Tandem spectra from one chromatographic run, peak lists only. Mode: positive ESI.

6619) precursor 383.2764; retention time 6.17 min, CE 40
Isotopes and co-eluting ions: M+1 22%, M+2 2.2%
mz,intensity
295.225,1
300.956,1
323.255,1
383.276,100

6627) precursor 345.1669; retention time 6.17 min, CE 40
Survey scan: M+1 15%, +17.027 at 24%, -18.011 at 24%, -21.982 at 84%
mz,intensity
56.966,3
64.978,2
67.055,2
69.071,2
72.081,3
79.054,2
81.071,2
93.070,3
95.086,3
98.976,3
105.070,2
107.086,2
109.065,2
119.086,2
158.998,2
255.139,2
264.147,3
300.971,3
327.157,2
327.196,2
328.264,3
345.167,100

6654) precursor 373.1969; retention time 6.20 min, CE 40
mz,intensity
62.982,2
64.978,2
67.055,1
70.066,4
72.081,1
79.055,1
81.070,1
91.055,1
93.070,1
107.086,1
119.086,1
217.082,1
252.157,2
300.958,1
329.195,1
355.188,1
355.238,3
355.296,1
356.216,2
357.215,33
358.222,4
373.196,100

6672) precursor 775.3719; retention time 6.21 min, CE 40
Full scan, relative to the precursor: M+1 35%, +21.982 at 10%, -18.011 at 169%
mz,intensity
81.016,9
157.039,10
183.210,9
245.063,12
254.993,9
289.053,11
300.956,35
301.016,10
439.438,11
527.310,15
645.453,10
731.374,18
775.367,100

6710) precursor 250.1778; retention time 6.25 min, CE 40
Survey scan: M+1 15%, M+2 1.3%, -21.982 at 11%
mz,intensity
215.031,1
215.058,2
250.177,100

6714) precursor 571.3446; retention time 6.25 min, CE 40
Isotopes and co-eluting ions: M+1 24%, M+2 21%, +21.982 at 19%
mz,intensity
58.961,3
64.978,7
67.055,1
104.107,1
203.052,1
217.902,6
217.926,3
245.063,38
289.053,3
300.970,2
341.986,1
349.272,2
356.337,1
539.280,2
553.293,2
571.349,100

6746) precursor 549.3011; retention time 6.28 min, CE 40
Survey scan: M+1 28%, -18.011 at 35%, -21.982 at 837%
mz,intensity
61.031,2
61.035,2
62.982,11
64.978,7
103.013,33
104.107,3
104.993,6
145.023,4
147.003,50
184.073,4
215.065,8
215.091,6
259.163,4
300.953,3
343.220,3
345.239,5
357.233,3
365.263,4
405.259,13
425.282,3
467.298,13
549.297,100

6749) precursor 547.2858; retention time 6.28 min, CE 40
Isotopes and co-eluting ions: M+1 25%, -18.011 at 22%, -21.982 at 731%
mz,intensity
62.982,10
64.978,11
103.013,29
104.992,3
117.028,4
133.023,3
145.022,3
147.003,41
207.023,2
221.150,5
259.164,10
277.172,2
299.025,2
300.985,3
343.219,3
355.216,3
363.248,8
381.256,2
403.242,11
423.271,6
465.283,17
547.278,100

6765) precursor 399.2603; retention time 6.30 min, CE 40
mz,intensity
72.082,38
367.178,51
381.258,100
381.312,46

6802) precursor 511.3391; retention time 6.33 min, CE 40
mz,intensity
53.970,1
64.978,13
198.061,2
267.096,11
267.124,1
300.948,4
300.987,3
375.212,13
405.188,2
443.353,1
479.262,2
493.291,3
511.335,100

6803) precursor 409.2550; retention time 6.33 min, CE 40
mz,intensity
213.981,97
214.007,76
377.231,100
391.207,33

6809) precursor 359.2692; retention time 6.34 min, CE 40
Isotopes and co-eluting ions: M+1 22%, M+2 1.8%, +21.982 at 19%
mz,intensity
67.055,11
70.066,6
72.081,28
79.055,12
81.070,7
91.055,6
93.070,11
107.086,7
121.101,8
129.070,6
145.065,7
147.080,12
159.081,5
173.096,6
175.075,8
201.091,10
243.174,8
253.159,6
271.169,12
288.196,6
342.243,27
359.268,100

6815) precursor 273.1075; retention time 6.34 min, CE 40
mz,intensity
55.055,6
69.070,6
79.055,5
81.070,9
90.977,5
91.055,5
93.071,5
95.086,7
105.070,7
107.086,7
119.086,7
121.101,6
131.085,7
133.101,5
145.101,8
147.080,5
161.096,4
241.110,5
255.174,8
259.122,9
259.189,5
273.107,100

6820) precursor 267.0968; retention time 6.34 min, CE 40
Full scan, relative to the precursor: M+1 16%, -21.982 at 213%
mz,intensity
69.034,1
93.070,1
107.049,2
121.065,1
136.062,1
267.097,100

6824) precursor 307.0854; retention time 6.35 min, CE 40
mz,intensity
56.967,5
69.072,6
81.072,8
93.072,5
95.052,14
95.088,8
107.088,5
109.067,5
109.104,5
111.083,10
123.119,4
181.988,4
214.796,7
225.080,6
261.080,10
279.090,100
280.094,7
289.179,5
293.105,7
297.101,71
298.104,5
307.086,6

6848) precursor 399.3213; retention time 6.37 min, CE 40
mz,intensity
399.118,1
399.243,100
399.367,1

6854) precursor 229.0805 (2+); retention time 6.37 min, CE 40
mz,intensity
56.966,24
57.034,8
93.070,34
98.976,24
105.070,10
107.026,10
110.976,17
121.065,100
122.068,6
128.986,10
140.031,20
140.986,7
153.038,48
155.001,8
158.997,14
162.044,67
162.546,8
169.052,14
173.012,10
191.054,6
213.067,15
214.562,9

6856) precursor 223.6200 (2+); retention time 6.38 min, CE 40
mz,intensity
57.069,6
57.073,2
133.101,2
149.023,4
187.591,2
196.596,3
200.095,2
201.589,2
207.607,41
208.108,8
214.040,4
216.612,100
217.114,21
217.614,1
223.620,16
226.044,3
227.022,2
228.120,5
228.622,1
330.150,2
348.159,13
349.163,2

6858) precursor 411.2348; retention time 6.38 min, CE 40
mz,intensity
216.055,100

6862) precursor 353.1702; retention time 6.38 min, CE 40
mz,intensity
215.225,100
300.948,35

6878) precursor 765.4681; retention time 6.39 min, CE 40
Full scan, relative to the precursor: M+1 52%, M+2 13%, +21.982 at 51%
mz,intensity
156.150,5
208.144,6
213.965,100
300.977,21
344.260,7
349.997,6
361.286,13
379.296,45
759.431,7

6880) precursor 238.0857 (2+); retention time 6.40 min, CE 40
mz,intensity
62.492,17
62.495,19
91.055,21
93.070,47
98.976,23
105.070,16
119.086,15
121.065,100
140.030,23
153.039,42
162.044,52
169.052,14
175.147,14
207.608,17
213.067,21
216.613,33
221.154,18
222.074,21
224.065,41
225.044,53
227.024,19
300.964,92

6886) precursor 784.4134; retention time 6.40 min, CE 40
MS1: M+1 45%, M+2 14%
mz,intensity
60.039,6
84.029,9
86.097,13
184.074,35
214.770,7
214.829,7
214.866,9
214.887,39
214.909,43
214.929,12
214.965,9
300.952,34
398.241,100
399.244,8
461.204,21

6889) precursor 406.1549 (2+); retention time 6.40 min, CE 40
mz,intensity
56.966,5
98.976,13
105.070,100
106.074,8
110.976,5
121.065,9
122.013,6
124.991,11
143.002,11
144.026,21
147.080,4
162.044,5
166.039,31
185.012,11
203.023,9
226.068,40
226.569,8
257.033,5
286.096,98
286.598,26
346.125,37
346.627,15

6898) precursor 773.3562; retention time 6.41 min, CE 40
mz,intensity
289.053,2
299.111,1
300.944,2
300.980,2
387.233,1
398.242,100
399.244,2
503.682,1
507.292,5
729.385,1
730.393,1
773.353,9

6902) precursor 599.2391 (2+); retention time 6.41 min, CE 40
mz,intensity
83.086,13
91.055,42
93.070,37
95.086,100
97.102,14
105.070,60
107.086,28
109.101,48
119.085,24
121.101,30
123.117,21
137.132,18
166.038,22
218.094,74
263.237,25
286.096,38
300.957,28
346.126,67
406.154,25
459.554,14
1029.616,14
1035.560,13

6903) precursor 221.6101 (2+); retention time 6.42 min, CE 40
mz,intensity
58.066,100
59.069,3
74.061,3
79.055,4
81.070,4
90.977,30
91.055,3
93.070,10
95.086,4
105.070,4
107.086,6
119.049,6
119.086,5
121.065,6
121.101,3
148.076,5
160.076,7
161.133,5
175.148,3
177.048,3
203.144,3
218.073,3

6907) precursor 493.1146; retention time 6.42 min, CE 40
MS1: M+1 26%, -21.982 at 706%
mz,intensity
56.965,2
64.978,2
90.977,2
98.976,4
124.952,3
124.991,4
143.001,5
146.973,2
161.012,2
164.984,2
166.963,9
184.974,2
192.958,1
192.979,32
206.995,1
210.989,6
229.015,2
247.026,1
288.922,3
349.141,11
373.056,1
493.114,100

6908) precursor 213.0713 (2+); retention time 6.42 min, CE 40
mz,intensity
56.966,31
57.034,8
91.054,7
93.070,42
98.020,7
98.976,25
107.025,13
110.976,20
116.986,8
121.065,100
122.068,7
128.986,13
140.030,10
153.039,21
154.062,7
157.101,9
158.997,13
162.044,25
171.117,7
173.012,11
181.049,12
300.963,9

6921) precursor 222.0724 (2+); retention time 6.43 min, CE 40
mz,intensity
56.965,4
58.066,42
59.069,13
62.523,7
70.981,6
79.551,3
81.070,4
90.978,5
93.070,7
105.070,4
107.086,4
121.065,12
149.023,5
162.044,5
165.071,3
209.011,8
225.018,5
225.043,100
227.023,13
293.905,3
300.946,15
300.989,8

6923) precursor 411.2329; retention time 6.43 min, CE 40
mz,intensity
109.065,58
300.981,100

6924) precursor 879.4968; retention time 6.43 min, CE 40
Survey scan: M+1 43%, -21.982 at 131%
mz,intensity
124.938,7
180.852,4
259.844,4
268.979,6
283.019,7
286.990,100
300.978,14
305.002,9
382.021,5
446.378,4
461.207,6
879.501,46

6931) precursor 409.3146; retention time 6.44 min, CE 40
mz,intensity
300.973,100

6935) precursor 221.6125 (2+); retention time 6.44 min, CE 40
mz,intensity
58.066,100
59.069,3
74.060,5
81.070,4
90.977,45
91.055,3
93.070,8
95.086,4
105.070,3
107.086,6
119.085,5
121.065,4
121.101,3
133.101,3
148.075,6
160.076,8
161.133,5
175.149,3
203.142,4
214.650,6
214.673,7
300.968,3

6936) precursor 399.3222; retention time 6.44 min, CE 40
mz,intensity
383.213,100

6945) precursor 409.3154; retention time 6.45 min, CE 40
mz,intensity
214.462,100
300.962,27

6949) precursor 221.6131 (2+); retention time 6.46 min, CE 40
mz,intensity
58.066,100
59.069,3
74.060,3
81.070,3
90.977,52
93.071,7
95.086,4
105.070,4
107.086,5
109.101,3
119.049,3
119.086,4
121.065,3
121.102,2
133.101,4
138.091,3
146.060,3
148.076,5
160.076,6
161.132,5
203.144,3
215.438,13

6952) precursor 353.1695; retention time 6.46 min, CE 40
mz,intensity
214.174,58
300.964,15
353.175,100

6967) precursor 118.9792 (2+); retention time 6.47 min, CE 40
mz,intensity
56.943,23
61.599,9
62.388,12
66.864,11
68.983,18
69.415,9
72.938,9
79.627,9
84.960,16
86.956,39
86.964,21
86.993,25
90.948,19
102.949,15
104.964,42
105.003,18
122.974,13
131.005,9
170.528,9
190.193,9
215.542,100

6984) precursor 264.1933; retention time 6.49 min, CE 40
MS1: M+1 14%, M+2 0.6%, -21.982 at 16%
mz,intensity
264.057,5
264.127,2
264.193,100
264.245,1
264.260,1

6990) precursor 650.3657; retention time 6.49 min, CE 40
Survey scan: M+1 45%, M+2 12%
mz,intensity
126.110,11
205.238,11
216.156,100
300.965,23
367.952,12
409.160,34

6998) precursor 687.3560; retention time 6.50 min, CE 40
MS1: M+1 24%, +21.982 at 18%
mz,intensity
109.065,4
176.122,4
185.042,6
203.053,12
216.909,10
216.935,15
237.108,3
299.111,9
300.962,8
409.161,4
409.663,3
411.233,7
445.291,5
507.291,13
525.301,8
625.364,4
687.354,100

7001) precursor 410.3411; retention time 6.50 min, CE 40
mz,intensity
217.046,100

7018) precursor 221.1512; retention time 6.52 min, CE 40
mz,intensity
58.066,35
59.069,1
74.061,2
81.070,1
90.977,20
93.070,2
95.086,1
96.081,1
105.071,1
107.086,1
109.102,1
119.086,1
121.101,1
133.101,1
138.091,1
146.060,1
148.076,2
160.076,3
203.144,1
203.180,1
215.242,5
221.152,100

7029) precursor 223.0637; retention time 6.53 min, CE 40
mz,intensity
57.070,3
73.048,10
81.070,2
84.960,2
91.057,4
93.070,2
95.086,2
105.070,2
107.085,3
121.101,2
123.080,2
133.101,6
149.023,2
150.128,3
151.024,2
191.001,12
191.104,4
207.033,20
209.012,78
210.013,2
217.914,5
223.064,100

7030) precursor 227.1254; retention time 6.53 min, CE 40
mz,intensity
67.055,1
71.050,3
79.055,1
81.070,2
84.960,2
90.977,100
93.070,1
143.086,1
158.964,17
171.118,1
185.135,1
227.126,25

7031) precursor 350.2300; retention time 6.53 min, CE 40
mz,intensity
56.965,5
81.019,9
90.977,15
94.027,3
98.984,6
139.015,25
196.975,6
215.024,4
218.868,3
272.982,43
273.985,8
274.979,70
276.157,9
282.905,7
300.967,8
304.189,6
319.191,5
332.158,4
332.223,5
333.167,4
333.207,12
350.231,100

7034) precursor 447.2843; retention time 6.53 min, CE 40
mz,intensity
62.982,1
64.978,3
105.070,3
158.097,1
257.172,1
274.180,2
275.183,4
300.269,2
300.962,3
301.271,7
379.145,3
383.349,3
397.246,16
398.251,1
411.347,5
415.253,11
416.253,1
429.263,1
429.277,1
429.355,36
429.422,2
447.281,100

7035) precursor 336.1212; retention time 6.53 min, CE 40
mz,intensity
64.978,2
81.071,2
140.038,6
210.186,2
218.869,2
300.201,3
304.194,2
318.212,15
318.246,3
336.121,100

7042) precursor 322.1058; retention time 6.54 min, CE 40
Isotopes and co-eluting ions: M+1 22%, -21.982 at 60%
mz,intensity
57.071,1
67.055,1
69.070,2
79.055,1
81.070,2
93.070,1
95.049,1
95.086,2
107.085,2
108.090,1
109.065,1
109.101,2
123.116,1
127.075,1
137.096,1
145.029,1
147.117,1
153.092,1
300.955,2
304.193,1
304.232,2
322.106,100

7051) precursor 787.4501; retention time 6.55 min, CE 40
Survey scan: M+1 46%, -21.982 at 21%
mz,intensity
109.952,6
120.086,7
124.937,8
127.921,6
184.074,17
215.101,37
215.128,37
244.966,6
298.206,6
300.947,14
368.992,7
401.279,16
409.162,100
464.229,9

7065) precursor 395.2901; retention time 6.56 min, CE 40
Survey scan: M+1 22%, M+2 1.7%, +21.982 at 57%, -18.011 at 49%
mz,intensity
67.055,15
69.071,5
70.066,64
81.070,16
87.092,21
88.076,10
91.055,5
93.070,5
129.070,6
147.080,12
151.075,7
163.076,8
175.076,7
214.958,10
245.191,6
330.243,13
359.269,35
360.257,7
377.232,7
377.280,97
378.285,11
395.289,100

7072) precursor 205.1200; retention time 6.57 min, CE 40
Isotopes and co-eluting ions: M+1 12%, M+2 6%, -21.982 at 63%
mz,intensity
58.066,100
90.977,4
93.070,3
107.086,2
108.081,3
110.097,2
117.070,3
118.065,2
121.101,2
131.086,3
145.065,3
145.101,3
145.967,3
146.060,11
149.096,2
159.117,3
177.129,2
177.957,3
187.112,4
188.071,10
191.973,3

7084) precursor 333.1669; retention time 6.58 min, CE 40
mz,intensity
56.965,1
135.003,2
224.126,1
277.104,2
288.269,2
297.184,1
300.949,1
315.193,14
316.263,6
333.166,100

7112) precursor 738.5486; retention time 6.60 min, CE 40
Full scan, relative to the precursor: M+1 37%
mz,intensity
82.057,3
82.063,3
173.184,2
180.802,2
184.075,3
235.260,2
236.920,2
300.963,6
301.020,2
523.022,2
738.550,100

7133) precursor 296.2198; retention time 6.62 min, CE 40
mz,intensity
264.193,76
266.999,9
283.031,21
296.222,100

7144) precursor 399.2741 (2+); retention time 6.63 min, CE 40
mz,intensity
56.965,17
64.978,17
70.066,18
81.070,12
86.097,55
125.000,21
163.015,24
262.922,17
300.960,35
313.203,13
319.194,78
320.195,14
321.210,28
337.205,62
338.206,11
339.221,51
367.179,25
381.251,15
381.307,24
478.329,100
479.334,24
709.674,11

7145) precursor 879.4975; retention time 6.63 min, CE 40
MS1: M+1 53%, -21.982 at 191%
mz,intensity
88.000,2
124.938,5
268.980,4
283.019,7
286.990,100
300.930,4
300.985,5
305.002,4
437.204,4
461.205,6
629.941,2
764.597,2
879.495,43

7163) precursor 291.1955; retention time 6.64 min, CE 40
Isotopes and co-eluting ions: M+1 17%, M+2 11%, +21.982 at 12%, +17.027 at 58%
mz,intensity
55.019,5
55.055,5
67.055,8
69.071,5
79.055,11
81.071,10
91.055,8
93.070,12
95.050,6
95.086,8
105.070,8
107.086,9
109.065,14
119.086,6
121.101,6
131.085,5
135.081,21
216.123,7
217.159,6
259.094,11
273.185,15
291.194,100

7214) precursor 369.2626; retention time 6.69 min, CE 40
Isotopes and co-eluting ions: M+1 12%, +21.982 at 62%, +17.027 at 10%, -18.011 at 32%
mz,intensity
55.055,17
57.034,23
67.055,27
69.070,16
79.055,22
81.070,44
91.054,21
93.070,24
95.086,39
105.070,38
107.086,19
109.101,14
119.085,18
121.101,19
133.101,15
215.001,15
233.112,32
277.215,29
300.958,16
333.204,16
351.253,14
369.259,100

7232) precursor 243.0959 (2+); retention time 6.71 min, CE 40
mz,intensity
56.966,27
98.976,29
107.086,62
110.976,18
114.033,11
119.086,14
128.986,11
135.080,100
136.084,9
140.986,9
147.039,14
155.001,8
158.997,14
160.046,53
160.548,9
169.052,74
169.553,10
173.012,12
176.060,13
227.083,41
227.584,9
236.088,15

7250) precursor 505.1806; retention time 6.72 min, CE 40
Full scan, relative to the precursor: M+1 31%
mz,intensity
214.098,6
371.095,1
437.193,100
438.197,3

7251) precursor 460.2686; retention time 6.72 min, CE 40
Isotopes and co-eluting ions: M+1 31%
mz,intensity
107.082,4
119.082,39
119.093,12
131.004,4
134.093,3
135.077,9
158.093,4
228.172,2
238.156,2
256.169,5
268.167,3
274.180,15
281.135,3
286.177,2
300.946,4
300.989,2
314.284,25
396.362,6
415.211,9
424.358,11
442.368,100
460.268,4

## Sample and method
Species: Triticum aestivum
MS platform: Thermo Q Exactive HF-X Orbitrap
Extract: 80% methanol
Strain: Zhoumai 22
Method: positive polarity, C18
Material: grain
This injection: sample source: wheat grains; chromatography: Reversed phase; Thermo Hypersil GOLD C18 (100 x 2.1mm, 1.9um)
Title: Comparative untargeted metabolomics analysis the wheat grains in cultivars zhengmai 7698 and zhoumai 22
